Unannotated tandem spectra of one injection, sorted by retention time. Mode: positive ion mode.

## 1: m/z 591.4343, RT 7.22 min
117.9799/3.3;
133.0931/3.7;
147.1189/4.5;
175.1197/3.3;
301.2180/9.2;
304.2614/17.8;
400.2451/3.9;
411.2984/4.7;
411.3615/100.0;
412.3674/41.3;
413.3706/5.9;
429.3694/9.8;
430.3737/6.8;
449.2577/6.8;
519.3100/4.3;
589.3977/4.1;
589.4269/6.0;
591.4393/8.0

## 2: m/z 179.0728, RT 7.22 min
90.0497/7.1;
96.9578/5.5;
97.9667/7.4;
103.0526/6.6;
105.0382/5.5;
105.0729/5.2;
118.0401/17.9;
119.0882/5.2;
133.0639/24.7;
137.0564/5.2;
161.0600/100.0;
162.0614/18.1;
177.1307/5.8

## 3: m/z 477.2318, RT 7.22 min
103.0226/5.9;
121.0984/10.5;
133.1053/5.6;
173.1290/5.6;
221.1414/5.9;
235.2065/7.5;
246.1386/8.6;
328.1590/6.2;
353.3456/6.2;
395.3262/6.5;
412.0949/6.5;
419.2451/6.5;
441.3434/6.2;
450.5514/7.3;
463.3561/6.2;
475.2604/6.2;
475.3298/7.5;
477.2248/100.0

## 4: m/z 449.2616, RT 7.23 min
113.0591/2.7;
143.1021/2.7;
281.2413/4.4;
347.3146/3.1;
369.2980/100.0;
370.3017/21.9;
371.3062/3.8;
415.3238/2.2

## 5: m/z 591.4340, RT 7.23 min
133.1030/5.4;
135.1169/7.4;
146.1134/5.6;
147.0835/6.1;
149.1353/7.0;
173.0977/5.8;
311.2923/6.3;
313.1788/5.4;
369.3175/7.4;
399.2416/7.6;
411.3608/100.0;
412.3662/30.8;
429.3696/13.7;
430.3414/6.1;
430.3785/5.8;
449.2461/9.0;
450.2648/6.1;
588.9092/5.8

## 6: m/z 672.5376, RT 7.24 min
133.0842/20.9;
177.1129/31.8;
221.1402/14.2;
265.1641/15.5;
279.8141/13.8;
283.2654/17.6;
285.2793/26.4;
286.2750/11.3;
309.1912/23.4;
311.2966/12.6;
329.3047/19.7;
371.2305/11.3;
459.2997/16.7;
460.2859/14.2;
471.2408/13.4;
655.4991/100.0;
656.5004/37.2;
670.3868/11.7

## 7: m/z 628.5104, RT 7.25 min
139.1475/17.1;
146.1110/15.8;
161.1356/16.5;
175.0965/17.1;
192.0929/16.5;
232.1310/17.1;
265.1618/22.8;
283.2638/100.0;
284.2632/19.6;
285.2780/44.3;
311.2950/32.9;
353.2111/18.3;
415.2496/36.1;
425.8821/17.7;
459.2781/15.8;
611.4715/86.0;
612.4783/41.8;
619.8942/22.8

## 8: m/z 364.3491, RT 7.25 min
133.0892/96.0;
151.1029/72.0;
244.1103/76.0;
299.1965/84.0;
301.2373/100.0;
347.3083/80.0;
362.2820/68.0

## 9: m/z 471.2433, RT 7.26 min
91.0524/88.0;
127.1119/96.0;
131.0489/88.0;
135.1152/80.0;
147.1197/100.0;
160.9867/80.0;
167.9006/88.0;
177.1043/92.1;
191.1929/88.0;
196.1315/100.0;
201.1442/80.0;
243.1731/80.0;
277.1510/96.0;
331.2275/84.0;
371.2954/92.1;
391.2953/84.0;
433.3573/84.0;
469.2959/88.0

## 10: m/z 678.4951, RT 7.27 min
133.0858/10.8;
149.0603/10.8;
178.1217/9.5;
263.0906/9.9;
274.1690/10.8;
305.1547/10.4;
309.2749/15.8;
337.1030/33.8;
365.1375/28.4;
376.1976/10.4;
394.2239/10.8;
465.2220/10.4;
519.2917/10.4;
589.8646/11.3;
667.9195/9.9;
675.5306/26.1;
676.9416/18.0;
678.4865/100.0

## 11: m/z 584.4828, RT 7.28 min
133.0858/23.4;
139.1521/9.1;
177.1123/14.9;
221.1411/12.2;
241.2558/10.6;
265.1633/16.4;
283.1771/13.1;
283.2632/32.2;
284.2685/15.2;
285.2799/25.5;
329.3031/10.0;
337.7066/10.3;
371.2289/47.7;
372.2236/8.8;
567.4484/100.0;
568.4507/40.1;
575.8917/8.5;
581.3663/10.0

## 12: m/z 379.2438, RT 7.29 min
106.0349/3.3;
126.9685/2.3;
128.0526/2.6;
149.1449/2.7;
151.1010/3.0;
154.0256/2.3;
183.0589/2.3;
203.0716/7.4;
204.0804/14.6;
232.0752/28.1;
233.0806/3.9;
250.0865/100.0;
250.1830/2.4;
251.0894/8.7;
268.1258/2.5;
317.1630/2.5;
335.1701/3.3;
353.1811/3.0

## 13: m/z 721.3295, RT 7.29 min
105.0335/45.4;
133.0853/70.9;
155.0998/56.4;
157.1030/47.3;
177.0916/96.4;
178.0946/65.4;
183.0482/54.5;
243.0946/47.3;
274.1757/58.2;
293.1352/58.2;
311.2911/87.2;
365.1360/100.0;
366.2422/47.3;
378.1997/89.1;
395.9944/47.3;
430.6753/47.3;
539.2790/50.9;
621.7128/47.3

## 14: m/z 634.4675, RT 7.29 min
124.0791/15.9;
133.0839/26.7;
152.0581/15.9;
166.0892/16.6;
171.0633/15.3;
177.1069/22.3;
235.7892/15.3;
265.1715/15.3;
270.2852/29.3;
281.1791/19.1;
283.2601/18.5;
284.2646/25.5;
311.2960/56.0;
319.2382/18.5;
384.1833/23.6;
472.2614/15.3;
624.8248/15.9;
634.4621/100.0

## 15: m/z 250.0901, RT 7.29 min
104.0462/3.2;
105.0336/13.7;
106.0349/3.6;
176.0617/9.9;
177.0688/7.4;
178.0790/7.4;
179.0799/3.1;
182.0984/5.1;
183.0823/3.1;
189.0711/3.6;
202.0643/5.6;
203.0746/17.9;
204.0794/18.8;
205.0789/5.6;
205.1282/3.6;
220.0779/4.6;
232.0758/100.0;
233.0772/18.3

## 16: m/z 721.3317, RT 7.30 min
105.0339/67.8;
106.0395/15.5;
112.0467/17.8;
155.0985/17.2;
177.0913/43.7;
204.0806/35.0;
227.2030/21.3;
231.1023/16.1;
232.0756/41.4;
250.0865/49.4;
251.0921/32.2;
311.2969/24.1;
365.1312/100.0;
377.1968/39.6;
378.1964/27.6;
379.1974/17.8;
718.3777/16.1;
719.4530/15.5

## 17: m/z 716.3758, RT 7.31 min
105.0326/25.8;
111.0472/9.6;
123.0428/12.2;
153.0797/7.6;
177.0910/100.0;
178.0944/11.9;
183.0996/7.1;
353.2506/6.8;
356.2603/12.4;
377.1959/57.5;
378.2022/16.0;
387.3934/8.4;
457.7797/6.8;
561.3102/7.6;
577.3004/14.2;
699.3363/13.9;
701.9516/8.1;
716.3677/24.0

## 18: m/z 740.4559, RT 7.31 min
147.0508/5.8;
171.1333/7.7;
204.0808/16.1;
207.0835/9.8;
232.0760/91.0;
233.0767/11.1;
250.0872/100.0;
251.0914/21.7;
362.2112/23.2;
363.2112/5.6;
379.2397/33.4;
379.2830/8.8;
380.2425/9.0;
384.1941/87.9;
388.2273/5.8;
402.2010/7.1;
732.9536/8.8;
734.4683/8.1

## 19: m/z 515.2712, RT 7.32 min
101.0597/11.3;
105.0342/17.1;
142.9376/45.4;
177.0903/53.3;
178.0942/12.9;
207.1036/15.8;
239.1441/26.7;
241.1437/10.4;
283.2635/38.4;
339.7121/10.8;
347.2568/12.5;
379.6689/10.8;
397.2700/43.8;
411.3034/10.8;
436.3949/17.5;
455.3115/17.9;
512.3345/17.5;
513.3559/100.0

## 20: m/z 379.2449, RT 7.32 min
105.0349/4.9;
111.0787/3.1;
113.9509/3.3;
176.0622/4.8;
177.0684/5.5;
178.0685/3.1;
196.0927/3.3;
201.0655/3.1;
203.0764/20.1;
204.0807/18.8;
220.0793/4.7;
232.0755/26.9;
232.1554/3.2;
250.0865/100.0;
251.0882/25.8;
264.0948/3.5;
284.2415/3.9;
334.1518/4.4

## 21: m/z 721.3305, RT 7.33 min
125.0605/6.9;
126.0027/5.9;
177.0912/15.3;
178.0929/8.9;
199.1811/7.9;
250.0921/7.1;
271.2408/6.4;
311.2906/15.1;
319.2492/6.9;
365.1324/11.7;
367.1847/12.5;
378.2523/6.1;
393.2027/6.1;
459.7899/7.1;
611.3713/7.1;
718.9443/9.4;
719.4787/8.2;
721.3218/100.0

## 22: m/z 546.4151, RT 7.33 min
131.0740/28.1;
135.0968/28.1;
239.2365/30.2;
245.2176/26.0;
258.1897/22.9;
274.1463/28.1;
283.2635/100.0;
284.2697/21.9;
286.2797/25.0;
296.1591/25.0;
312.2052/22.9;
337.1008/21.9;
374.3340/21.9;
386.1854/21.9;
415.1926/26.0;
437.2859/25.0;
509.2503/47.9;
544.4722/21.9

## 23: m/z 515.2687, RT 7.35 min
105.0376/18.1;
125.9379/9.9;
142.9363/12.1;
177.0877/23.7;
221.1332/9.5;
283.2608/83.7;
284.2696/24.6;
285.1638/14.2;
305.1736/12.5;
377.1989/22.0;
379.2795/9.9;
385.2386/10.8;
397.2708/71.6;
436.4034/14.2;
455.3113/13.4;
456.3171/14.2;
513.2749/10.3;
513.3534/100.0

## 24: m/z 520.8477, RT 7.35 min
109.1032/7.5;
131.0683/7.5;
135.1199/7.5;
153.0920/7.8;
177.0911/11.2;
203.1031/7.5;
218.2007/8.1;
241.1375/8.5;
261.1274/7.5;
283.2636/100.0;
284.2670/26.8;
435.2136/7.5;
509.8503/40.7;
510.3473/24.1;
512.3292/36.9;
512.8236/20.3;
518.3616/18.0;
518.8603/21.7

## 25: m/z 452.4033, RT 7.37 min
91.0523/5.3;
133.0862/26.3;
134.0933/5.5;
163.1481/6.0;
175.0143/5.3;
177.1132/14.4;
195.1248/12.4;
221.1354/5.3;
239.1505/35.2;
240.1598/5.5;
285.2769/10.0;
329.3049/7.7;
407.2217/5.5;
433.2330/6.0;
435.3666/100.0;
436.3689/33.5;
437.3727/7.7;
452.4002/10.3

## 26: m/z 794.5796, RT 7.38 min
109.1010/3.7;
174.1559/3.4;
216.1321/3.7;
303.2142/3.4;
308.6983/3.4;
311.2953/5.0;
347.3282/3.6;
369.2924/6.6;
381.2661/3.6;
397.2178/3.6;
458.3879/4.2;
495.3537/3.4;
601.3102/5.5;
780.0568/3.9;
790.6174/6.5;
791.6231/4.2;
792.6029/6.2;
794.5687/100.0

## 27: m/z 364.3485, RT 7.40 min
128.1541/10.3;
133.0872/36.0;
134.0880/12.2;
149.0187/10.7;
149.1304/9.8;
150.8836/10.3;
151.0960/100.0;
152.1019/10.3;
156.1823/10.3;
197.2240/9.8;
241.2485/10.7;
243.1031/10.3;
249.0397/11.2;
285.2767/11.7;
286.2794/11.2;
321.9116/10.3;
347.3160/82.7;
348.3226/22.0

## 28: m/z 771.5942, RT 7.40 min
115.1129/49.6;
117.0910/41.4;
159.1349/23.4;
173.1533/100.0;
174.1576/25.8;
175.1318/12.3;
176.1398/16.0;
227.2038/11.1;
231.1968/30.3;
232.1930/17.2;
233.1739/23.4;
234.1758/16.0;
289.2385/19.7;
291.2457/13.9;
307.2458/13.5;
311.2979/11.9;
348.2867/11.9;
365.1398/14.8

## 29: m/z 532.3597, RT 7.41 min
119.0853/11.9;
133.0836/4.6;
156.1749/3.7;
195.1248/4.4;
239.1496/10.9;
285.2735/5.1;
313.2125/3.7;
327.2330/4.0;
397.2673/7.1;
435.3677/100.0;
436.3696/31.7;
437.3679/10.0;
452.3940/43.6;
453.3939/13.7;
457.3501/4.6;
495.3405/3.6;
529.3540/10.9;
530.3506/8.5

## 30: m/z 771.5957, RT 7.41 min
115.1116/46.0;
117.0918/14.3;
159.1354/8.6;
173.1159/8.6;
173.1536/100.0;
174.1554/22.5;
175.1314/20.0;
206.1346/7.9;
231.1952/72.4;
232.1992/17.8;
233.1759/10.8;
289.2355/18.1;
290.2397/11.1;
291.2171/8.3;
347.2743/10.5;
348.2886/7.9;
427.3316/8.6;
457.3669/11.4

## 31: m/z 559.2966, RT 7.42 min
123.0806/4.4;
140.0424/5.0;
142.9395/8.9;
144.9334/7.9;
197.0625/4.6;
205.0798/4.6;
247.2357/4.8;
253.0971/4.8;
309.2802/12.7;
310.2855/7.9;
347.2512/7.5;
419.2156/5.4;
439.3362/7.1;
480.4310/5.0;
481.4406/5.2;
543.3913/5.0;
552.8588/4.8;
559.2886/100.0

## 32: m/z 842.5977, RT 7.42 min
95.0895/9.5;
118.0965/7.7;
137.0564/9.5;
277.2160/8.0;
283.2617/100.0;
284.2654/19.7;
343.2129/8.4;
490.0757/8.4;
529.3480/10.2;
553.2795/12.4;
559.2754/17.2;
791.8733/8.0;
823.5513/9.5;
825.5587/33.9;
826.5613/10.6;
839.4838/10.2;
839.5360/10.2;
840.5795/11.3

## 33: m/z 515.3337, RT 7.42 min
95.0837/5.0;
105.0328/8.1;
109.0263/4.8;
133.0864/11.8;
149.1401/5.9;
157.1229/5.0;
166.0918/6.8;
177.0904/18.3;
195.1214/7.6;
239.1505/26.9;
283.2593/8.3;
285.2770/10.0;
397.2658/12.4;
435.3698/100.0;
436.3692/31.0;
437.3678/7.9;
455.3132/14.0;
513.3511/32.5

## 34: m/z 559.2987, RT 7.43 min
133.0859/36.5;
139.0138/24.3;
142.9385/85.2;
177.1122/29.5;
178.0925/21.7;
241.1496/20.9;
265.2536/23.5;
283.1862/30.4;
309.2757/100.0;
310.2752/34.8;
340.7092/21.7;
348.2737/21.7;
416.2217/34.8;
435.3689/24.3;
439.3520/29.5;
480.4266/52.2;
541.4002/22.6;
547.8494/21.7

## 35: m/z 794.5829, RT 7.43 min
99.0449/12.5;
111.0827/12.5;
173.1533/16.7;
186.0786/13.0;
283.2631/100.0;
284.2702/14.6;
365.1474/13.5;
505.3330/29.2;
559.3239/12.5;
563.3802/14.1;
714.4586/15.1;
746.4712/17.7;
781.5303/43.8;
782.5347/15.1;
790.6174/29.7;
791.6147/16.7;
792.4805/13.0;
792.6144/16.7

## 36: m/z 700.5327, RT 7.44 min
105.0336/41.4;
113.0590/37.9;
127.1097/37.9;
164.0967/36.2;
207.0690/41.4;
212.1348/43.1;
231.1939/62.1;
262.2013/39.7;
265.1724/43.1;
311.2904/100.0;
343.1429/44.8;
351.9715/51.7;
352.2252/39.7;
438.2921/37.9;
463.2533/39.7;
595.3190/43.1;
677.2571/44.8;
689.9407/39.7

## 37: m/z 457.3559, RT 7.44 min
93.0686/47.1;
106.0799/62.7;
107.0877/49.0;
108.9806/43.1;
109.1012/49.0;
125.1003/53.0;
133.0858/51.0;
151.1014/45.1;
193.1552/53.0;
211.1456/47.1;
273.0987/43.1;
284.2649/80.4;
319.2310/43.1;
381.3032/51.0;
408.2937/43.1;
423.3134/60.8;
439.3875/62.7;
455.3260/100.0

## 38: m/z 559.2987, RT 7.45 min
95.0837/31.1;
109.0658/35.1;
136.1224/31.1;
141.1127/54.1;
142.9375/37.8;
147.0980/36.5;
163.1101/33.8;
213.1700/36.5;
221.1385/51.3;
222.1478/32.4;
283.1764/39.2;
309.2779/93.3;
327.1249/47.3;
447.2490/33.8;
479.3881/77.0;
480.4216/100.0;
547.8538/32.4;
556.9053/37.8

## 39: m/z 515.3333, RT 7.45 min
123.0425/9.9;
156.0755/9.9;
177.0929/23.6;
207.0977/9.9;
221.1406/13.6;
239.1483/27.3;
295.2666/9.5;
309.2755/16.1;
310.2800/9.9;
329.3018/13.2;
371.2562/9.9;
377.1871/13.6;
415.2856/10.7;
435.3647/100.0;
436.3696/30.2;
437.3065/9.5;
455.3045/10.7;
513.3522/40.1

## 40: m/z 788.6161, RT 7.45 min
99.0797/4.9;
115.1124/6.9;
133.0872/4.0;
173.1541/16.2;
175.1360/7.3;
231.1960/15.3;
232.2084/3.8;
289.2068/4.0;
309.2856/3.8;
311.2926/10.7;
312.3050/4.0;
319.2014/4.0;
771.5829/10.6;
772.5844/5.3;
777.9924/4.6;
785.4974/8.0;
785.9934/5.5;
788.6088/100.0

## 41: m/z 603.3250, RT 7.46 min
133.0892/33.3;
142.9376/53.6;
188.1156/31.0;
195.0610/28.6;
195.1499/28.6;
215.8050/36.9;
239.0857/76.2;
243.1204/44.0;
265.1077/28.6;
285.1336/28.6;
287.1447/36.9;
309.2799/50.0;
310.2800/42.9;
337.1079/32.1;
391.2849/39.3;
483.3663/100.0;
484.3640/52.4;
499.3592/80.9

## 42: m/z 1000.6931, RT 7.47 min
113.0596/19.5;
133.0824/9.0;
191.1849/9.5;
204.1416/11.3;
239.1535/11.8;
270.1483/9.5;
309.2792/100.0;
310.2816/44.3;
337.1118/9.5;
441.3406/9.5;
500.3716/10.9;
535.3256/10.0;
559.2789/19.9;
603.3255/14.0;
778.9866/9.5;
984.6819/13.6;
997.1612/10.0;
997.8770/9.5

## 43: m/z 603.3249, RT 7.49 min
142.9391/43.6;
177.1151/25.7;
195.0670/30.7;
239.0822/32.1;
327.2002/18.6;
347.2510/21.4;
392.3082/19.3;
483.3661/100.0;
499.3605/20.0;
500.3779/19.3;
523.3647/43.6;
523.4140/27.1;
524.4503/27.1;
525.4560/32.9;
585.4601/25.0;
591.4066/18.6;
600.2924/23.6;
601.4066/22.1

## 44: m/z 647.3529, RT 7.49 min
124.0774/4.6;
142.9357/7.0;
151.0273/4.4;
182.1403/5.0;
193.0477/5.2;
195.0594/4.6;
239.0860/7.0;
240.1136/5.4;
256.1397/4.6;
287.1497/6.0;
422.2550/4.8;
501.3904/4.6;
527.3904/16.1;
528.3922/5.6;
554.4592/4.6;
582.3662/5.2;
633.4475/4.8;
647.3452/100.0

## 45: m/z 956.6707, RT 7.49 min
111.0786/10.7;
113.0655/9.8;
117.0877/9.8;
125.1071/9.3;
189.1040/11.2;
223.1358/9.3;
238.1552/11.6;
269.0481/10.7;
309.2803/100.0;
310.2814/48.9;
545.3383/9.8;
565.3260/11.2;
603.3175/32.6;
604.3208/14.9;
649.3640/10.2;
820.4760/9.8;
879.7446/11.6;
939.6136/18.6

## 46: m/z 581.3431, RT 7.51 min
133.0881/4.6;
141.0512/5.0;
187.1079/3.8;
209.1052/3.8;
226.0973/4.0;
227.2108/6.3;
255.2175/3.8;
257.9339/4.4;
300.0548/4.0;
311.2978/4.4;
435.2631/4.8;
479.2474/4.0;
481.4077/4.2;
501.3765/100.0;
502.3771/33.5;
503.3848/10.2;
504.4083/4.4;
559.3474/4.2

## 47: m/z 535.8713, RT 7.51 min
102.0683/9.1;
133.0846/14.7;
163.1507/9.4;
207.1263/10.9;
283.2867/9.1;
298.1740/10.2;
309.2784/100.0;
310.2808/24.1;
360.0063/10.6;
518.9837/9.4;
524.8647/39.6;
525.3724/32.4;
525.8739/21.9;
527.3467/18.9;
527.8491/17.0;
533.3857/32.1;
533.8828/49.0;
535.8644/57.4

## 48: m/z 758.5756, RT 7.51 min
175.1017/4.5;
221.1344/4.3;
223.1504/3.5;
283.2634/100.0;
284.2651/22.7;
285.2628/3.8;
327.1964/3.7;
342.9809/3.7;
365.1376/12.3;
635.4750/3.5;
664.5480/3.5;
741.5356/9.4;
742.5394/5.4;
746.8895/3.7;
755.5311/11.7;
756.0191/7.6;
756.5302/4.8;
757.0271/5.7

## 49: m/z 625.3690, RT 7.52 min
283.2664/3.2;
490.2783/2.1;
490.3663/2.1;
501.3764/3.6;
524.3329/2.2;
524.4197/2.4;
525.4276/2.6;
540.4411/3.2;
541.4526/3.1;
542.4481/2.6;
545.3082/2.9;
545.4016/100.0;
545.4957/2.1;
546.4056/39.6;
547.4022/10.2;
548.4136/2.7;
622.3985/2.4;
623.3796/2.1

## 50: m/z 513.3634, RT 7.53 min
177.0890/30.1;
209.1053/14.0;
232.1340/15.0;
309.2780/100.0;
310.2837/54.3;
311.2873/18.3;
377.1953/15.0;
415.2751/34.4;
455.3177/18.8;
463.8483/14.0;
481.2692/15.0;
495.3417/20.4;
502.8545/52.1;
503.3562/18.8;
505.3353/33.9;
505.8297/23.1;
510.3986/16.1;
511.3421/39.2

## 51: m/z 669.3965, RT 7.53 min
161.0148/3.4;
163.0238/3.7;
173.0976/3.2;
199.1674/5.6;
283.2637/10.4;
317.2025/3.7;
545.4000/10.4;
567.4518/5.0;
584.4684/3.7;
585.4716/6.6;
586.4688/7.3;
587.4747/3.9;
589.4285/100.0;
590.4298/21.4;
591.4359/4.7;
592.4280/3.8;
620.4197/3.4;
667.4352/3.5

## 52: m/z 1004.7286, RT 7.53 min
175.1018/9.4;
207.1434/9.8;
309.2784/100.0;
310.2826/8.3;
370.2406/8.3;
459.7554/7.5;
513.3553/5.9;
514.3558/9.4;
515.3638/6.7;
529.3428/7.9;
647.3339/10.6;
649.3273/7.5;
917.5697/5.1;
984.6059/7.5;
988.6744/7.5;
1001.5596/9.1

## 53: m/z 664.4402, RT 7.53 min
142.9346/5.7;
146.0966/5.7;
147.9020/6.3;
292.0741/6.3;
298.1878/6.0;
331.2672/6.8;
336.1630/7.3;
371.2307/10.7;
520.4069/6.0;
567.4487/18.5;
568.4637/10.4;
584.4705/100.0;
585.4758/45.2;
586.4766/17.7;
589.4238/26.9;
649.4572/6.3;
660.0150/6.3;
661.4919/7.0

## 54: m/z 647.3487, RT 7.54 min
141.0938/19.6;
142.9402/26.1;
195.0666/24.8;
239.0876/42.5;
285.2780/24.2;
287.1472/23.5;
336.2799/18.3;
337.1013/18.9;
371.2349/27.4;
437.3398/17.0;
483.3700/18.9;
527.3889/94.7;
528.3984/24.8;
529.4031/18.9;
567.3860/21.6;
567.4462/100.0;
568.4459/30.7;
645.4138/32.7

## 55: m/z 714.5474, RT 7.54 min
177.0874/18.7;
199.1206/8.0;
221.1371/13.5;
243.2011/8.6;
265.1602/9.2;
283.2624/100.0;
284.2661/22.4;
313.3126/8.9;
327.2954/10.3;
589.4288/30.5;
631.5123/9.8;
633.4548/62.4;
634.4565/27.0;
635.4612/14.9;
697.5115/30.7;
698.5043/12.1;
711.4966/20.1;
712.0122/11.8

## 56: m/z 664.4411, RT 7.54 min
132.0865/3.4;
142.9418/3.9;
143.1201/3.9;
215.1484/4.0;
275.2006/3.4;
314.1930/3.7;
337.1020/7.7;
338.1137/3.5;
366.1588/3.4;
545.3213/3.4;
567.4461/26.8;
568.4497/9.4;
584.4722/100.0;
585.4781/32.2;
586.4870/6.6;
589.4271/17.9;
589.5464/4.0;
661.1804/3.9

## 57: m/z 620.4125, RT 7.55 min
130.0971/8.4;
155.1035/10.0;
177.0847/10.8;
285.2764/8.4;
356.2105/8.4;
358.7402/9.2;
380.2617/8.4;
405.2866/8.4;
421.8301/8.8;
523.4189/60.2;
524.4225/16.7;
525.3762/9.2;
540.4465/100.0;
541.4494/27.1;
542.4403/10.4;
545.4086/30.3;
560.3734/9.6;
570.3680/9.2

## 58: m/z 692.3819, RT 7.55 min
142.9385/12.8;
177.0514/7.5;
195.0593/9.0;
221.0794/9.6;
239.0854/18.3;
243.1198/11.0;
265.1032/12.8;
285.2780/10.6;
347.2603/7.1;
527.4000/6.9;
571.4188/100.0;
572.4202/27.7;
573.4205/9.0;
574.4479/6.7;
587.4135/13.0;
591.4305/6.9;
611.4764/14.2;
689.4918/9.6

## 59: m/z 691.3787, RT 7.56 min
133.0888/13.1;
177.1135/13.1;
239.0876/22.5;
283.1091/15.9;
331.1670/9.8;
365.1392/10.6;
571.4191/100.0;
572.4196/32.8;
588.4218/9.6;
589.4355/17.9;
590.4229/15.7;
591.4318/16.7;
592.4340/9.6;
611.4143/9.6;
611.4728/16.7;
680.9759/13.6;
681.4858/10.1;
689.4943/18.9

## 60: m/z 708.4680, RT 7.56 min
133.0856/7.6;
253.0464/8.2;
283.2583/10.7;
321.7331/8.2;
325.2087/8.8;
337.1039/10.1;
352.9232/9.4;
365.1357/33.8;
366.1387/11.6;
367.1178/9.8;
611.4819/12.5;
613.5189/8.2;
628.4970/100.0;
629.5065/36.6;
630.5008/11.9;
633.4565/26.2;
705.4932/14.9;
708.4661/7.9

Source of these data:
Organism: Homo sapiens
Instrument: maXis
Preparation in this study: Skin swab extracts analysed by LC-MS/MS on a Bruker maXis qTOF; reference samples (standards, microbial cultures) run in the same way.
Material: skin swab
Title: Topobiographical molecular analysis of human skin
